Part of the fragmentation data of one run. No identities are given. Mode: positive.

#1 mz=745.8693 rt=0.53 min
m/z  Rel. Int.
86.0947  32.8
129.0524  10.0
132.1015  100.0
133.1073  15.5
137.0477  5.3
234.0632  6.7
360.9707  17.6
614.7797  4.9
644.0133  5.7
745.8692  5.3

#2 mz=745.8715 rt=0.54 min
m/z  Rel. Int.
86.0955  26.5
129.0487  6.0
132.1008  100.0
133.1072  4.9
233.0554  9.6
360.9672  15.3
614.7737  4.9
745.8792  4.2

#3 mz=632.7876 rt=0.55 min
m/z  Rel. Int.
175.0222  4.0
192.0519  6.5
233.0552  41.3
234.0561  5.6
318.9593  6.1
327.0544  5.2
360.9662  100.0
361.9689  13.8
614.7844  12.0
632.7872  4.8

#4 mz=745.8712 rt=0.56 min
m/z  Rel. Int.
86.0949  19.0
132.1017  100.0
233.0554  9.7
360.9665  13.7
745.8739  8.2

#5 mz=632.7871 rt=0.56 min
m/z  Rel. Int.
192.0527  7.1
233.0558  48.1
234.0577  7.1
318.9546  5.4
360.9672  100.0
361.9694  12.1
487.8723  7.6
614.7717  10.8
632.7926  11.1

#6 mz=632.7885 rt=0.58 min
m/z  Rel. Int.
192.0533  11.7
233.0559  56.1
318.9594  4.6
360.9690  100.0
361.9720  14.6
487.8664  4.2
614.7724  9.4
632.7847  8.9

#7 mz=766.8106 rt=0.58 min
m/z  Rel. Int.
153.0410  25.9
154.0456  4.9
192.0507  7.0
233.0563  43.1
360.9689  100.0
361.9685  12.0
487.8700  13.5
614.7760  19.7
632.7926  9.0
636.7589  43.1

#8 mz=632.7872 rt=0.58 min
m/z  Rel. Int.
192.0534  7.8
233.0552  39.5
234.0594  7.5
318.9583  5.2
360.9672  100.0
361.9716  10.4
487.8678  9.9
614.7742  16.1
632.7874  11.5

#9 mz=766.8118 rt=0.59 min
m/z  Rel. Int.
153.0396  20.1
233.0558  59.8
318.9568  11.7
360.9689  100.0
361.9700  20.1
487.8723  13.6
614.7785  19.0
632.7921  17.0
636.7553  44.4
637.7612  8.1

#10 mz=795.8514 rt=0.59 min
m/z  Rel. Int.
136.0750  36.9
137.0775  10.8
165.0533  24.1
175.0462  12.8
182.0803  100.0
183.0846  16.9
360.9693  14.1
558.8776  11.7
622.0355  19.5
777.8449  21.7

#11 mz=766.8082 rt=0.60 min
m/z  Rel. Int.
153.0404  39.1
233.0558  24.6
360.9679  100.0
361.9697  12.3
487.8745  9.4
614.7734  26.7
615.7877  11.2
632.7819  19.7
636.7584  70.0
637.7542  13.0

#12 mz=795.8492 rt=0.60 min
m/z  Rel. Int.
123.0437  5.2
136.0755  16.1
147.0441  8.0
165.0548  40.6
182.0820  100.0
183.0925  7.4
622.0212  9.1
650.4047  5.1
676.7674  5.1
759.8488  5.4

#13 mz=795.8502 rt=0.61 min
m/z  Rel. Int.
123.0450  5.4
136.0755  35.2
165.0556  17.5
173.0799  7.7
182.0809  100.0
183.0863  10.6
233.0562  7.1
360.9637  9.3
636.7556  13.2
777.8311  6.7

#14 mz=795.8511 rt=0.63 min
m/z  Rel. Int.
123.0395  7.8
136.0759  25.6
147.0428  6.6
165.0528  24.8
166.0560  6.3
182.0814  100.0
183.0852  12.8
360.9647  11.2
795.8498  4.4

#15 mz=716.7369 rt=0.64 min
m/z  Rel. Int.
192.0493  10.5
233.0563  45.1
314.9608  35.0
360.9679  100.0
559.7956  12.2
587.8012  17.3
632.7784  25.0
644.7570  13.3
670.7440  12.8
716.7303  14.8

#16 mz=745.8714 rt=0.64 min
m/z  Rel. Int.
86.0957  16.9
132.1013  100.0
133.1045  6.7
233.0547  4.2
360.9677  10.1
745.8722  8.3

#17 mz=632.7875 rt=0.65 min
m/z  Rel. Int.
192.0532  8.7
233.0562  54.1
234.0592  7.0
318.9573  5.7
360.9673  100.0
361.9706  14.0
487.8705  8.1
614.7750  9.1
632.7863  8.0

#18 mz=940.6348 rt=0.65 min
m/z  Rel. Int.
314.9583  57.1
315.9583  8.7
342.9657  9.7
358.9504  9.5
360.9662  29.0
626.7460  14.3
633.7531  100.0
634.2486  32.5
634.7432  11.5
644.7506  21.2

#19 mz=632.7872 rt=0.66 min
m/z  Rel. Int.
192.0530  8.8
233.0556  56.7
234.0595  7.2
318.9591  6.2
360.9678  100.0
361.9717  13.4
487.8712  7.7
614.7787  9.0
632.7892  7.2

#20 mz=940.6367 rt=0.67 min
m/z  Rel. Int.
192.0510  7.3
314.9619  47.1
317.9529  6.0
318.9497  7.7
360.9697  22.9
608.7471  6.9
633.7521  100.0
634.2498  16.7
634.7616  6.7
644.7606  10.0

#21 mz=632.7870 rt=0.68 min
m/z  Rel. Int.
192.0527  7.5
233.0554  48.0
234.0583  6.8
318.9568  4.7
360.9679  100.0
361.9704  13.6
487.8707  7.8
614.7762  9.3
632.7855  8.7

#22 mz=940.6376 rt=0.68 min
m/z  Rel. Int.
189.0659  9.5
233.0516  9.8
314.9623  36.6
318.9563  8.7
342.9572  6.7
360.9679  23.0
626.7414  15.9
633.7505  100.0
634.2525  22.2
644.7499  21.4

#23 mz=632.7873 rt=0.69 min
m/z  Rel. Int.
192.0526  6.8
233.0555  42.3
234.0583  5.0
318.9570  4.8
360.9675  100.0
361.9710  12.7
487.8711  10.5
614.7756  12.3
632.7855  11.3

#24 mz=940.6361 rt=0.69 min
m/z  Rel. Int.
233.0546  10.9
234.0568  6.7
314.9605  31.0
318.9626  9.2
360.9666  24.6
486.8613  5.5
608.7278  5.2
633.7502  100.0
634.2508  22.6
644.7578  7.9

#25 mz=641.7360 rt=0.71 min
m/z  Rel. Int.
192.0532  14.7
233.0567  100.0
244.9992  9.3
318.9578  14.7
360.9665  84.0
361.9748  9.5
432.8931  8.7
487.8746  14.1
578.2889  37.4
638.7665  15.8

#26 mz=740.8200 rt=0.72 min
m/z  Rel. Int.
86.0961  37.0
132.1010  100.0
233.0560  47.6
314.9582  23.6
360.9661  83.5
361.9703  11.2
487.8726  8.6
614.7756  12.5
644.7595  14.5
716.7356  7.3

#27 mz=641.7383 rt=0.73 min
m/z  Rel. Int.
189.0637  12.6
192.0524  38.4
233.0547  100.0
234.0603  13.0
318.9564  11.3
360.9673  75.4
486.8612  10.4
487.8663  12.0
560.8057  11.7
578.2891  11.3

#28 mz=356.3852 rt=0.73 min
m/z  Rel. Int.
166.8653  24.2
225.9857  5.2
271.9565  6.2
272.9537  6.0
276.9341  8.9
295.8452  7.0
344.8319  5.4
344.8786  48.2
345.3688  7.9
353.8802  100.0

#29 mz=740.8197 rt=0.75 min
m/z  Rel. Int.
132.1013  47.8
233.0548  31.3
234.0635  8.6
314.9642  18.9
360.9684  100.0
614.7736  18.2
632.7922  14.7
644.7535  11.6
670.7349  7.5
716.7465  8.0

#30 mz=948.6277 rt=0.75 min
m/z  Rel. Int.
233.0540  33.6
314.9581  15.2
358.9534  19.2
360.9680  100.0
361.9742  19.2
542.7953  17.6
559.7903  31.5
578.2934  14.7
641.7360  72.0
642.2380  26.1

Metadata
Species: Homo sapiens
Instrument: maXis impact HD
Method: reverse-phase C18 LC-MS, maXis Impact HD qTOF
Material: stool (fecal swab)
Extract: 90% ethanol-water
Data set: American Gut Phase 1 - Metabolomics
